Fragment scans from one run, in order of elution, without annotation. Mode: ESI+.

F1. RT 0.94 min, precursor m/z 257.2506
97.9543  0.649; 125.0936  0.684; 142.9355  0.579; 163.1440  0.667; 196.2204  0.597; 210.1193  1.000; 217.0359  0.597; 219.1964  0.561; 226.1040  0.684; 230.2498  0.579; 237.2116  0.789; 240.0988  0.807; 252.9381  0.860; 255.2001  0.807

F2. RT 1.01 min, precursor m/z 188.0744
118.0661  0.444; 125.9833  0.411; 143.1165  0.389; 145.9928  0.389; 146.0568  1.000; 151.0793  0.378; 154.9296  0.467; 158.0493  0.389; 162.0021  0.467; 163.9346  0.855; 169.1263  0.378; 171.1304  0.556; 175.1082  0.700; 181.9477  0.544

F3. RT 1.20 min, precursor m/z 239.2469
113.9600  0.368; 120.0871  0.347; 137.1001  0.547; 166.9567  0.126; 183.1015  1.000; 219.2144  0.337; 223.1304  0.347; 223.2017  0.579

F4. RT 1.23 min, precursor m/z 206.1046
98.0705  0.147; 117.0574  0.240; 118.0623  0.487; 119.0575  0.227; 130.0683  0.193; 132.0757  0.172; 133.0749  0.160; 137.8279  0.147; 144.0704  0.122; 145.0659  0.231; 170.0645  0.130; 186.0404  0.130; 188.0724  1.000; 189.0695  0.386

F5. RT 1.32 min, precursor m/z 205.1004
117.0664  0.165; 118.0642  0.400; 132.0772  0.152; 142.0649  0.149; 146.0621  0.276; 159.0667  0.136; 163.0093  0.171; 170.8180  0.190; 173.0781  0.136; 186.9400  0.152; 188.0681  1.000; 189.0715  0.257; 189.0883  0.282; 205.0971  0.270

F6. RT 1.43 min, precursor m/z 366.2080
114.9267  0.479; 135.1171  0.646; 201.1695  0.854; 279.1514  0.542; 283.1326  0.604; 287.7900  1.000; 299.1915  0.854; 303.1809  0.958; 305.2499  0.542; 306.2452  0.729; 316.9995  0.479; 319.1612  0.958; 336.8913  0.604; 345.2164  0.667

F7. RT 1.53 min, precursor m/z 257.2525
97.1053  0.434; 103.0803  0.341; 110.9545  0.411; 117.0934  0.426; 139.0763  0.364; 169.1653  0.372; 181.1551  0.395; 215.1991  0.395; 216.0199  0.481; 219.2076  0.372; 220.2147  0.341; 235.0497  0.364; 239.2117  0.434; 257.2495  1.000

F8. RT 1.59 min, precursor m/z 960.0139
209.0708  0.932; 222.8808  0.568; 359.1705  1.000; 459.8643  0.614; 477.8779  0.591; 507.1506  0.591; 577.0988  0.705; 678.3901  0.114; 698.7264  0.296; 771.7877  0.887; 808.9218  0.841; 921.9835  0.705

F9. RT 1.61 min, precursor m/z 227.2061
97.9643  0.500; 98.9696  0.402; 109.1008  0.543; 116.0733  1.000; 118.0915  0.500; 164.9416  0.391; 168.1109  0.326; 173.1467  0.598; 183.1043  0.380; 190.1269  0.391

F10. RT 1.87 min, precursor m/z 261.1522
98.9160  0.720; 132.1032  0.618; 132.9694  0.574; 167.0671  0.618; 198.1069  0.500; 203.0282  0.397; 205.0952  0.426; 218.9432  0.323; 219.9309  0.618; 243.1339  1.000; 244.1217  0.691; 254.1077  0.338; 259.0267  0.662; 259.1068  0.559

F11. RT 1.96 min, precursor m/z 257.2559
91.9144  0.775; 117.1586  0.102; 153.1244  0.918; 163.0401  0.673; 163.1469  0.959; 169.0411  0.265; 177.9113  0.796; 187.1745  0.918; 187.1935  0.551; 201.1639  1.000; 221.7857  0.306; 237.2197  0.408; 244.1189  0.735

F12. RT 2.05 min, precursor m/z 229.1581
110.9693  0.305; 116.0699  1.000; 131.1102  0.305; 135.0547  0.312; 165.0182  0.354; 173.9989  0.354; 177.0576  0.354; 186.9558  0.326; 191.1767  0.340; 209.1918  0.354; 211.1799  0.369; 213.9045  0.312; 214.0734  0.333; 227.1310  0.340

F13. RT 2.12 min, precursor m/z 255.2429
97.0620  0.575; 111.1180  0.562; 125.1308  0.699; 139.1044  0.658; 142.9880  0.740; 154.0515  0.589; 154.1330  0.589; 167.1401  1.000; 177.1712  0.575; 179.1850  0.781; 186.0758  0.603; 188.0248  0.575; 237.2204  1.000; 240.1668  0.562

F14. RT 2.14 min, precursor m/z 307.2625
119.0294  0.337; 133.1071  0.620; 193.0661  0.641; 220.0608  0.467; 223.1034  0.609; 232.0808  0.326; 243.9725  1.000; 244.9932  0.587; 250.1006  0.522; 265.0060  0.457; 274.0634  0.054; 289.1723  0.391; 305.1419  0.380; 305.2149  0.315

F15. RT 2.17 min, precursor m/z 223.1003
96.9738  0.384; 106.0126  0.323; 115.9616  0.331; 119.0815  0.301; 127.0354  0.331; 131.0029  0.421; 141.0927  0.481; 143.9964  0.278; 161.0939  0.353; 179.0944  0.384; 182.9908  0.368; 203.0310  0.398; 207.1067  0.293; 223.0972  1.000

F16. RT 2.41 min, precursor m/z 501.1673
124.0539  0.681; 136.0742  0.652; 163.0425  0.681; 256.1646  0.725; 257.1595  0.652; 266.0959  0.783; 283.1541  0.652; 323.1292  0.710; 357.3242  0.725; 374.1046  0.681; 422.8669  0.841; 444.2033  1.000; 472.8914  0.783; 498.4609  0.768

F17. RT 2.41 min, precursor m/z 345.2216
99.9301  0.191; 105.0334  0.307; 125.0590  0.246; 153.0517  0.382; 185.0813  1.000; 218.0842  0.216; 229.1280  0.186; 246.1411  0.191; 247.1257  0.201; 266.1056  0.251; 285.0681  0.206; 292.2027  0.191; 343.1227  0.186; 343.1743  0.201

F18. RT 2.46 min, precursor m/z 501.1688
123.0408  0.694; 136.0697  0.694; 155.0835  0.640; 219.0966  0.640; 241.0688  0.707; 251.1344  0.680; 281.1369  1.000; 283.1394  0.987; 300.1804  0.840; 351.9348  0.640; 371.1619  0.733; 382.2561  0.613; 415.4025  0.640; 483.7564  0.840

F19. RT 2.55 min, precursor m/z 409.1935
239.0858  0.614; 254.0288  0.566; 255.1212  0.578; 259.0816  0.675; 302.1182  0.518; 309.1589  0.614; 332.1701  0.651; 347.0200  0.603; 371.0202  0.506; 372.8319  0.687; 392.1095  0.530; 393.0875  0.566; 406.1933  0.578; 407.2003  1.000

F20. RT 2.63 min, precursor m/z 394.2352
76.9455  0.732; 156.0912  0.643; 202.2208  1.000; 211.0638  0.768; 239.2273  0.714; 261.1258  0.768; 277.9254  0.571; 280.1462  0.678; 289.0708  0.732; 293.1764  0.821; 305.1383  0.804; 346.1338  0.661; 347.1825  0.607; 392.2310  0.625

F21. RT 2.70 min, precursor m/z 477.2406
205.0812  0.613; 279.1481  0.565; 283.1494  0.629; 291.1220  0.677; 299.0125  0.694; 316.1532  0.806; 345.1573  0.709; 355.2132  0.645; 365.1282  0.774; 378.1308  0.629; 450.2013  0.580; 458.2693  1.000; 467.2690  0.613; 470.2509  0.694

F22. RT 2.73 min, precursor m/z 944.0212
204.0733  0.672; 267.1489  0.655; 374.2239  0.776; 427.2504  0.707; 483.2090  0.621; 484.2114  0.724; 501.0905  0.638; 627.4459  0.655; 670.5379  0.655; 678.4620  0.776; 914.2814  1.000; 920.1464  0.742; 927.3509  0.655; 941.2641  0.655

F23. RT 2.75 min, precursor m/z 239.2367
103.0518  0.875; 105.0659  0.589; 115.1079  0.679; 128.0761  0.786; 135.1122  0.571; 160.0623  0.625; 192.1102  0.768; 198.0198  0.911; 205.1235  1.000; 205.1976  0.643; 221.0714  0.643; 223.1983  0.607; 227.2516  0.643; 237.1193  0.625

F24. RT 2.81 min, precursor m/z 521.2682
211.0119  0.724; 211.0929  0.741; 226.1311  0.775; 280.1697  0.724; 287.0812  0.758; 338.3320  0.827; 342.1427  0.793; 389.0645  0.741; 457.2087  0.810; 481.4999  0.982; 486.2326  0.810; 510.9761  1.000; 519.1536  0.810; 519.3196  0.775

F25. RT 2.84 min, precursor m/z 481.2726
135.1170  0.703; 183.9506  0.703; 199.0774  0.812; 237.8007  0.719; 241.0714  0.625; 268.1321  1.000; 269.0487  0.750; 284.1313  0.672; 308.1427  0.765; 321.1125  0.625; 350.1259  0.640; 472.8999  0.687; 474.2122  0.734; 475.2357  0.672

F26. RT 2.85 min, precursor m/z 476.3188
95.0471  0.727; 132.0552  0.894; 135.1054  0.682; 137.0906  0.697; 141.0880  1.000; 145.9303  0.606; 205.0981  0.788; 221.0806  0.636; 225.0937  0.682; 247.0662  0.636; 294.2202  0.758; 298.1416  0.667; 361.1417  0.758; 396.2184  0.621

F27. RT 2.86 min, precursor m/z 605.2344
205.0354  0.905; 213.1103  0.968; 242.0489  0.762; 285.0244  0.714; 322.2441  0.810; 339.0792  0.730; 344.1816  0.746; 351.0539  0.778; 365.2154  0.746; 467.6688  0.810; 493.2312  1.000; 502.5172  0.683; 573.9517  0.698; 602.2042  0.762

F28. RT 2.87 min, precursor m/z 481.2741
167.1135  0.607; 181.0040  0.557; 181.0430  1.000; 221.0481  0.456; 265.1001  0.721; 269.1598  0.456; 281.1533  0.468; 295.1941  0.481; 303.1946  0.481; 351.0576  0.557; 418.1936  0.506; 447.1234  0.544; 461.0810  0.836; 464.9397  0.747

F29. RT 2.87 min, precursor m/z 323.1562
97.9938  1.000; 156.0590  0.683; 161.0940  0.794; 225.9157  0.635; 248.1216  0.968; 256.0531  0.889; 264.8798  0.683; 271.9195  0.825; 275.0562  0.809; 286.1546  0.651; 305.1493  0.667; 318.1627  0.651; 321.1282  0.683; 321.2481  0.730

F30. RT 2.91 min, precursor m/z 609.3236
173.0889  0.642; 236.0760  0.494; 259.0493  0.481; 293.1221  0.519; 363.1683  0.580; 369.9434  0.506; 375.2065  0.568; 380.4602  0.494; 457.2301  0.555; 500.7610  0.617; 511.5793  0.494; 561.1593  0.481; 607.1943  1.000; 607.2319  0.630

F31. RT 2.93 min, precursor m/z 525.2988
135.0475  0.506; 137.0579  0.641; 139.1231  0.641; 180.2014  0.483; 199.0541  0.932; 220.0695  0.550; 377.9172  0.517; 500.2617  0.539; 507.2572  0.517; 512.3847  0.708; 514.7166  0.550; 515.8190  0.741; 521.9803  1.000; 522.7445  0.730

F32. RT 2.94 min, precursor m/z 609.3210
157.0674  0.571; 170.7946  0.586; 192.0468  0.500; 237.0063  0.557; 256.1038  0.672; 300.1212  0.557; 317.0557  0.500; 323.1126  0.786; 351.1431  0.529; 378.1417  0.571; 393.1458  0.514; 413.1372  0.672; 452.5261  1.000; 529.9454  0.600

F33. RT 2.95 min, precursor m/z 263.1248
142.0612  0.380; 152.9860  0.407; 157.1173  0.324; 171.1006  0.472; 189.1124  1.000; 207.9955  0.519; 219.1374  0.315; 223.1152  0.333; 227.1200  0.407; 228.9861  0.537; 244.1309  0.333; 245.1296  0.315; 261.1096  0.398; 263.1283  0.389

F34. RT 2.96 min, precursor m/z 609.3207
245.1054  0.891; 260.1522  0.855; 269.3197  0.855; 326.1465  1.000; 337.1979  0.927; 368.2071  0.909; 369.2199  0.818; 437.1006  0.873; 447.9148  0.855; 473.2028  0.818; 520.7717  0.964; 523.6234  0.837; 527.4698  0.782; 606.9901  0.837

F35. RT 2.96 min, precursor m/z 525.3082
158.0868  0.510; 172.9762  0.510; 181.0468  0.573; 193.1297  0.500; 219.1102  0.750; 220.0666  0.500; 281.1499  0.521; 343.2036  0.521; 365.1429  0.573; 393.1144  0.531; 425.0674  0.542; 487.1851  0.531; 522.2171  0.615; 523.7555  1.000

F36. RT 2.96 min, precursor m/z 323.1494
151.0328  0.246; 152.1085  0.282; 207.0981  0.289; 227.1078  0.359; 245.1272  0.310; 256.0339  0.246; 277.0998  0.260; 303.1702  0.282; 304.1622  0.352; 306.9036  0.260; 310.2249  0.275; 321.1088  0.317; 321.1612  0.310; 323.1460  1.000

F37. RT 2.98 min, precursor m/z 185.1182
98.9715  0.140; 100.9315  0.147; 102.9632  0.164; 108.0596  0.109; 109.1007  0.184; 123.0077  0.102; 125.0914  0.171; 141.9581  0.109; 142.0116  0.123; 143.9966  0.147; 165.0897  0.119; 183.0968  0.157; 183.1176  0.123; 185.1143  1.000

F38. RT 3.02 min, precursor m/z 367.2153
116.8894  0.489; 160.9829  0.500; 191.1434  0.432; 192.1049  0.420; 207.0982  0.466; 236.1343  0.466; 251.0301  0.432; 256.0627  0.523; 266.1446  0.500; 318.1094  0.568; 324.1799  0.489; 328.6640  0.614; 365.1283  1.000; 365.1966  0.727

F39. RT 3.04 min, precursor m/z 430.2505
120.0740  0.831; 211.0860  0.847; 216.1205  0.729; 241.0900  0.661; 262.1142  0.779; 267.1618  0.762; 269.0161  0.627; 288.1951  0.762; 329.1693  0.695; 340.2200  0.966; 411.0972  0.661; 424.4769  1.000; 424.5056  0.678; 427.1958  0.661

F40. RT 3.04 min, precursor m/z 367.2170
92.0250  0.657; 138.8206  0.642; 156.8232  0.657; 168.0745  0.806; 203.9425  0.806; 206.8577  0.746; 219.1141  0.567; 236.1340  0.687; 251.1562  0.657; 297.1464  0.612; 307.1513  0.836; 324.8289  0.627; 355.1604  1.000; 356.1063  0.791

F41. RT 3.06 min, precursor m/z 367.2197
127.1456  0.729; 176.7981  0.780; 187.1173  0.678; 202.9832  0.729; 207.1128  0.712; 250.1072  0.813; 255.1783  0.763; 303.0910  1.000; 322.9344  0.932; 326.2549  0.763; 330.8582  1.000; 345.1907  0.864; 347.0977  0.729; 365.1287  0.915

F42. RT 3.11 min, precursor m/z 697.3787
128.0740  0.843; 267.1548  0.686; 323.1451  0.714; 337.1432  0.571; 423.2312  0.700; 441.0084  0.614; 458.6695  0.800; 494.5272  0.657; 573.6036  0.600; 600.4813  0.714; 662.3120  0.957; 670.9296  1.000; 679.2087  0.686; 695.3094  0.786

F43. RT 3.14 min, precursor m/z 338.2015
81.9711  0.524; 125.0913  0.714; 191.0306  0.698; 227.1708  1.000; 241.0714  0.508; 244.0254  0.492; 251.1215  0.667; 277.0965  0.730; 279.0314  0.841; 294.1826  0.460; 301.0531  0.460; 327.2114  0.714; 334.7574  0.397; 336.2922  0.413

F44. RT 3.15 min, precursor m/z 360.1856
131.0827  0.440; 152.9616  0.379; 186.0867  0.379; 199.1747  0.500; 200.1770  0.440; 206.0885  0.457; 216.1165  0.362; 220.0993  0.388; 227.1730  1.000; 265.1488  0.388; 281.9917  0.440; 294.1725  0.517; 325.1698  0.405; 357.6630  0.422

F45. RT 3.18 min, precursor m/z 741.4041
173.0941  0.638; 284.9070  0.652; 297.1259  0.739; 304.1069  0.710; 395.1615  0.652; 459.2282  0.710; 537.0901  0.667; 625.9612  0.696; 631.7959  0.623; 676.0588  1.000; 737.9675  0.768; 738.1135  0.725; 738.3785  0.725; 739.3361  0.957

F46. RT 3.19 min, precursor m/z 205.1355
105.0640  0.708; 115.9616  0.646; 133.9604  0.677; 143.0547  0.892; 143.9941  0.969; 161.1547  0.631; 172.1213  0.708; 173.0533  0.738; 175.0319  0.646; 175.0662  0.784; 178.1195  1.000; 179.1185  0.846; 182.0794  0.984; 203.0652  0.754

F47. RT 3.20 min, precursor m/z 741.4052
308.1358  0.613; 368.2073  0.667; 498.2876  0.667; 516.0048  0.707; 546.6617  0.587; 564.5068  0.626; 599.7889  0.840; 601.5157  1.000; 657.3579  0.626; 674.7190  0.920; 698.1104  0.626; 714.9811  0.587; 726.8713  0.667; 738.3728  0.680

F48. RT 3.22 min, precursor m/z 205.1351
91.0539  0.528; 92.0385  0.500; 104.9213  0.396; 122.9635  0.377; 131.0190  0.396; 145.0637  0.490; 155.0661  0.490; 168.0437  0.415; 173.0544  0.509; 178.1195  1.000; 179.1239  0.453; 185.1160  0.406; 187.1145  0.396; 203.1163  0.443

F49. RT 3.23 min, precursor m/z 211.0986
121.0903  0.524; 145.0280  0.672; 149.0606  0.868; 151.0745  1.000; 151.1455  0.574; 151.9344  0.426; 153.0576  0.836; 167.1058  0.737; 181.0844  0.902; 191.1077  0.918; 192.0471  0.688; 195.1292  0.426; 200.0869  0.803; 209.0801  0.836

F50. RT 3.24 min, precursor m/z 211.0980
107.0851  0.979; 109.0653  0.780; 109.0964  0.900; 121.0749  0.700; 129.0580  0.580; 135.1170  0.860; 135.9605  0.940; 137.1233  0.880; 138.0291  0.880; 167.1058  0.740; 177.0474  0.979; 207.1469  0.600; 209.0748  0.720; 209.1886  1.000

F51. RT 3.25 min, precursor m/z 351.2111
123.0805  0.582; 151.0696  0.687; 189.1044  0.642; 197.0886  0.567; 232.0687  0.671; 264.0674  0.612; 294.1759  0.835; 309.1428  0.835; 310.0904  0.582; 319.0935  0.597; 320.9200  0.761; 335.1837  0.567; 340.1906  0.642; 351.2100  1.000

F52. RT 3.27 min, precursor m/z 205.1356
115.0590  0.453; 117.0681  0.609; 143.9941  0.547; 147.9376  0.828; 161.0890  0.687; 173.0888  0.484; 178.1201  0.578; 179.1273  0.875; 186.1302  1.000; 189.1082  0.625; 190.0581  0.687; 192.9141  0.188

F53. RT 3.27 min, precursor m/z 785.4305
221.2079  0.583; 239.1193  0.556; 241.0159  0.570; 351.1845  0.597; 400.1265  0.847; 445.1351  0.667; 600.1303  0.528; 603.1929  0.944; 654.0555  0.597; 744.4263  0.639; 748.3849  1.000; 782.4676  0.556; 783.7731  0.680; 783.8489  0.958

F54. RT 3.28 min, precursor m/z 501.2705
132.0530  0.358; 141.0195  0.321; 199.1757  0.358; 319.1362  0.328; 331.1874  0.381; 352.1176  0.336; 408.7198  0.328; 444.1278  0.328; 457.5407  0.358; 465.1458  0.336; 484.7503  0.313; 498.2549  0.328; 499.1957  1.000; 499.2522  0.328

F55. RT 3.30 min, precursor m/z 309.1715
115.8931  0.322; 118.0630  0.331; 125.0914  0.306; 133.8499  0.455; 147.1109  0.355; 191.1462  0.215; 233.1829  0.372; 236.0332  0.298; 249.1511  0.256; 253.1198  0.306; 290.1888  0.265; 299.1019  0.298; 307.1117  0.479; 307.1541  1.000

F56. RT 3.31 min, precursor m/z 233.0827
134.0665  0.570; 150.0659  0.686; 157.0253  0.488; 163.1087  0.488; 174.9531  0.628; 196.1342  0.558; 202.0512  0.558; 209.9379  0.686; 213.0407  0.535; 213.0988  0.616; 215.0995  0.663; 221.0926  0.535; 226.9611  0.640; 231.1011  1.000

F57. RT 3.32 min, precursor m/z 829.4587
121.0444  1.000; 217.0714  0.944; 333.1682  0.906; 469.1811  0.868; 525.7166  0.906; 586.2140  0.962; 692.3434  0.981; 701.6017  0.906; 771.4337  0.887; 795.6959  0.925; 818.4537  0.925; 825.3636  0.887; 825.5352  0.944; 826.8796  0.962

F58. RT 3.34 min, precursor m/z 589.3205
258.0797  0.705; 309.0311  0.738; 342.1246  0.689; 348.0885  0.738; 349.1885  0.656; 395.2093  0.738; 413.1016  0.722; 485.1803  0.787; 505.2341  0.771; 523.5787  0.836; 527.1872  0.672; 532.2995  0.672; 583.9274  0.705; 585.0823  1.000

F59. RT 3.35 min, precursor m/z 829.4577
215.1492  0.458; 309.1116  0.448; 309.2341  0.521; 323.1991  0.490; 351.1736  0.458; 555.2629  0.479; 644.9058  0.615; 769.3513  0.542; 783.2869  0.448; 806.3312  0.604; 819.8724  0.490; 827.4065  0.531; 827.6642  0.646; 829.4478  1.000

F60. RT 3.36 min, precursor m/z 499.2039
125.0936  0.632; 169.0824  0.724; 225.1416  0.843; 275.1025  0.553; 280.7064  0.553; 343.0953  0.632; 412.7374  0.711; 430.4850  0.553; 435.2221  0.685; 457.1407  0.632; 467.1656  0.658; 473.4673  0.750; 488.2404  0.619; 497.1703  1.000

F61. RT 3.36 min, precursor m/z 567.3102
344.1042  0.194; 352.2260  0.165; 371.2256  0.333; 375.0831  0.211; 472.2382  0.172; 475.3748  0.168; 499.2123  0.183; 523.4280  0.237; 556.3188  0.290; 563.1555  0.326; 563.4719  0.194; 563.9539  0.158; 564.7672  0.179; 567.3027  1.000

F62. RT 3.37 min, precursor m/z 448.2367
124.0429  0.714; 196.1203  0.636; 208.1020  0.701; 233.0663  0.584; 288.2020  0.584; 309.1604  0.597; 329.7439  0.676; 405.0464  0.636; 409.7144  0.610; 416.6932  0.636; 433.1568  0.701; 442.2215  1.000; 444.7112  0.662; 446.2462  0.727

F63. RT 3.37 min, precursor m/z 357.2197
135.0153  0.406; 172.0822  0.377; 216.1252  0.515; 218.1460  0.333; 242.1357  0.565; 250.1557  1.000; 257.1819  0.398; 258.0732  0.326; 303.1878  0.370; 305.1664  0.326; 354.2160  0.478; 355.1043  0.377; 355.1756  0.507; 355.2506  0.362

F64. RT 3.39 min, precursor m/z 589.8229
102.0544  0.758; 207.9529  0.710; 296.1252  1.000; 375.1979  0.693; 390.3104  0.807; 437.7298  0.726; 504.3130  0.758; 578.3335  0.968; 582.9468  0.887; 585.3231  0.726; 586.6673  0.726; 587.2266  0.726; 587.2861  0.758; 588.2786  0.677

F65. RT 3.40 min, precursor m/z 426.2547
193.1300  1.000; 250.1261  0.597; 265.1393  0.552; 273.1388  0.612; 324.1803  0.865; 331.1877  0.656; 331.2493  0.686; 336.7710  0.925; 342.3124  0.731; 370.2002  0.612; 374.1127  0.597; 380.7206  0.612; 403.2023  0.731; 417.7424  0.656

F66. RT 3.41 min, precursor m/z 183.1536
95.9730  0.103; 109.0674  0.103; 113.9643  0.207; 121.9614  0.113; 141.9566  0.246; 145.0998  0.228; 155.1405  0.110; 156.1382  1.000; 157.1390  0.225; 163.1111  0.120; 163.9384  0.117; 167.1033  0.212; 181.0498  0.241; 181.0795  0.115

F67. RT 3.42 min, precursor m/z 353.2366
136.1765  0.268; 209.1169  0.235; 213.0902  0.235; 215.1696  0.328; 250.1513  0.366; 296.3650  0.268; 301.1019  0.262; 304.7460  0.246; 308.1885  0.306; 330.4022  0.388; 346.1824  0.317; 350.2716  0.240; 351.1733  0.525; 351.2056  1.000

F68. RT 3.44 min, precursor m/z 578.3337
239.1439  0.643; 305.1633  0.541; 340.1171  0.541; 349.1880  0.510; 380.1417  0.530; 415.7144  0.551; 459.8723  0.592; 480.8100  0.714; 503.1687  0.510; 530.5324  0.653; 556.8138  0.551; 567.3270  1.000; 569.0840  0.520; 576.2595  0.541

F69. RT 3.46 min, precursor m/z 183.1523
97.9680  0.182; 113.9641  0.178; 114.9542  0.162; 122.0184  0.178; 141.9581  0.190; 156.1376  1.000; 157.1340  0.233; 157.1402  0.158; 157.1482  0.261; 161.8627  0.221; 181.0499  0.237; 181.0842  0.174; 181.1217  0.182; 183.1513  0.419

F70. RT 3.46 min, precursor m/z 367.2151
121.0836  0.398; 123.1135  0.407; 126.0637  0.364; 161.0535  0.373; 181.1297  0.398; 203.1387  0.424; 205.1303  0.458; 239.1129  0.356; 309.1617  0.602; 329.1690  0.407; 330.1845  0.390; 337.0589  0.381; 365.1306  0.576; 365.1941  1.000

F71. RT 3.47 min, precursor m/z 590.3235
155.0708  0.549; 181.0413  0.561; 277.0500  0.695; 293.1729  0.561; 360.7028  0.598; 395.8933  0.976; 397.2250  0.610; 492.2588  0.598; 504.8663  0.683; 506.7508  0.707; 540.5914  0.598; 578.9974  1.000; 587.8091  0.805; 587.9491  0.671

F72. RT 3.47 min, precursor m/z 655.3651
181.0488  0.423; 233.0688  0.480; 333.0987  0.398; 371.0424  0.382; 422.8419  0.431; 489.2386  0.390; 514.5496  0.471; 553.8042  0.496; 571.5790  0.528; 587.1434  0.390; 592.7850  1.000; 613.1199  0.496; 638.3204  0.545; 645.3544  0.398

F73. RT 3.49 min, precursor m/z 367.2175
135.0407  0.289; 136.0812  0.349; 251.1185  0.510; 263.1142  0.262; 291.1423  0.295; 308.1813  0.268; 308.9749  0.282; 311.7238  0.315; 322.1478  0.275; 349.2068  0.302; 363.8172  0.289; 365.1375  0.476; 365.1898  1.000; 365.2129  0.342

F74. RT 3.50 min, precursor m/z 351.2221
97.0464  0.331; 167.0389  0.388; 198.9932  0.413; 215.1491  0.496; 218.0930  0.289; 235.0862  0.463; 327.0496  0.413; 333.1753  0.438; 334.1970  0.364; 337.1835  0.298; 349.1213  0.289; 349.1669  0.637; 349.1912  1.000; 349.2589  0.430

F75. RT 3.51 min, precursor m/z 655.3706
140.0450  0.454; 221.0748  0.454; 266.1479  0.528; 540.1572  0.500; 617.9995  0.454; 635.5836  0.528; 644.3583  1.000; 644.7789  0.463; 645.8558  0.435; 652.3007  0.445; 652.8657  0.537; 653.2849  0.639; 653.8303  0.546; 653.8649  0.870

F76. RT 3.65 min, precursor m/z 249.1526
130.9620  0.773; 144.0898  0.659; 168.0308  0.704; 189.1237  1.000; 195.1348  0.863; 225.1029  0.341; 239.2826  0.841; 247.0896  0.841; 247.2166  0.954

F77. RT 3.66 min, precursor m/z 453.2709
140.0686  0.283; 147.0771  0.296; 161.0764  0.322; 224.0857  0.329; 294.2136  0.375; 296.2039  0.329; 339.0428  0.270; 373.0853  0.316; 399.1041  0.283; 410.0973  0.270; 411.1540  0.263; 445.1689  0.349; 451.2169  0.447; 451.2644  1.000

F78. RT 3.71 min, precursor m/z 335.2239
116.1096  1.000; 161.0537  0.610; 196.1370  0.865; 233.1130  0.576; 234.0790  0.932; 235.0924  0.712; 251.0018  0.576; 261.1647  0.695; 272.7736  0.610; 291.1186  0.678; 299.1364  0.712; 315.9408  0.576; 317.1133  0.678; 333.1640  0.644

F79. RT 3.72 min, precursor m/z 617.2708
128.9767  0.631; 129.0990  1.000; 267.1653  0.739; 545.2949  0.685; 563.7983  0.663; 577.8975  0.565; 580.8150  0.674; 611.8059  0.707; 612.1358  0.674; 613.6682  0.674; 613.7816  0.717; 614.2501  0.598; 615.3647  0.707; 615.5827  0.674

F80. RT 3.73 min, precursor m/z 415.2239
107.0482  0.631; 121.0619  0.655; 137.0582  0.679; 214.0063  0.643; 227.1261  0.548; 247.1415  0.738; 267.1588  0.595; 269.1763  0.548; 307.1735  0.679; 360.2274  0.488; 378.2740  0.536; 395.3952  0.560; 413.2184  1.000; 413.2675  0.524

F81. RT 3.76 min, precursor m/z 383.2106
95.0491  0.602; 127.0693  0.538; 210.1226  0.564; 210.1889  0.731; 235.1261  0.564; 242.1359  0.667; 267.1198  0.743; 295.2114  0.551; 309.0696  0.577; 365.0826  0.462; 365.1891  0.513; 381.1926  0.667; 381.2180  1.000; 381.2423  0.538

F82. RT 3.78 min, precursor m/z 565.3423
104.0912  0.419; 223.1334  0.368; 229.1221  0.346; 249.1827  0.375; 335.1803  0.346; 357.1177  0.382; 359.1290  0.375; 507.5944  0.353; 530.2809  0.463; 559.9910  0.382; 562.3006  0.397; 562.6370  0.346; 562.9769  0.368; 565.3377  1.000

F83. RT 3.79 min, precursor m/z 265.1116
95.0840  0.981; 125.0602  0.763; 133.0475  0.836; 173.0545  0.709; 175.0373  0.782; 179.1079  0.836; 181.0791  0.782; 190.0614  0.763; 203.0720  1.000; 205.0878  0.782; 205.1381  0.800; 220.1377  0.927; 263.0883  0.727; 263.1326  1.000

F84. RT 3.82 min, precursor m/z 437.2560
136.0717  0.352; 179.1422  0.375; 236.0053  0.297; 253.1564  0.477; 369.8087  0.328; 375.2019  0.336; 399.2146  0.305; 418.2662  0.406; 419.2282  0.320; 422.0072  0.320; 435.2363  0.953; 435.2662  0.703; 435.3168  0.359; 437.2505  1.000

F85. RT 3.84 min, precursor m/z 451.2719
165.0868  0.741; 178.1393  0.778; 178.2243  0.778; 235.1255  0.722; 245.1325  0.796; 307.1439  0.759; 311.0981  0.870; 328.2018  0.870; 335.1467  0.759; 337.1647  0.741; 379.8735  1.000; 409.1274  0.778; 431.2155  0.907; 449.2549  0.796

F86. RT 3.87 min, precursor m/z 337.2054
106.0825  0.571; 161.1372  0.673; 216.9719  0.898; 224.9059  0.714; 233.9252  0.510; 244.0848  1.000; 291.1119  0.775; 303.2019  0.510; 319.2057  0.938; 321.1664  0.551; 331.1153  0.673; 334.3501  0.428; 335.1294  0.735; 335.1849  0.877

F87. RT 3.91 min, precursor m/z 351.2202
125.0469  0.291; 147.1206  0.374; 148.0854  0.310; 181.0952  0.361; 211.0785  0.323; 253.0778  0.323; 267.1653  0.317; 269.1730  0.297; 278.7159  0.367; 283.0790  0.405; 295.1840  0.323; 322.1907  0.354; 349.1650  0.551; 349.1925  1.000

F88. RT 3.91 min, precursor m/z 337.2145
109.0632  0.392; 134.9968  0.495; 179.0334  0.392; 208.9470  0.237; 212.0107  0.381; 222.1504  0.247; 237.1108  0.453; 279.0849  0.361; 295.1395  0.453; 303.1013  0.453; 318.1736  0.371; 333.1609  0.258; 335.1867  1.000; 335.2203  0.319

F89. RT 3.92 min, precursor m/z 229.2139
95.0840  0.362; 111.0762  0.345; 133.1003  0.328; 137.0162  0.354; 137.0628  0.431; 144.0133  0.526; 145.0062  0.362; 147.9861  0.466; 165.0897  0.379; 173.1256  0.328; 186.9512  0.354; 191.1711  0.388; 196.0924  0.535; 206.9409  1.000

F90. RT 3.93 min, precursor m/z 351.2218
109.0673  0.247; 164.0938  0.274; 181.8807  0.296; 189.1126  0.253; 193.1409  0.263; 208.1335  0.301; 210.7576  0.301; 243.0998  0.253; 250.1196  0.280; 265.1228  0.290; 283.2933  0.290; 316.6770  0.296; 349.1635  0.350; 349.2002  1.000

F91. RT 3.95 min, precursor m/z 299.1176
125.1135  0.458; 149.0483  0.407; 164.0835  0.492; 173.1201  0.475; 174.0274  0.500; 184.1423  0.398; 220.2054  0.415; 224.0051  0.424; 226.1310  0.458; 239.1315  0.458; 257.2505  1.000; 279.1394  0.627; 297.1449  0.602; 297.2046  0.449

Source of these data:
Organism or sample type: Homo sapiens
Mass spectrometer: maXis
Preparation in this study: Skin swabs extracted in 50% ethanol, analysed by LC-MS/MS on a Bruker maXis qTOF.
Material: facial skin swab
Time: day 4
Project: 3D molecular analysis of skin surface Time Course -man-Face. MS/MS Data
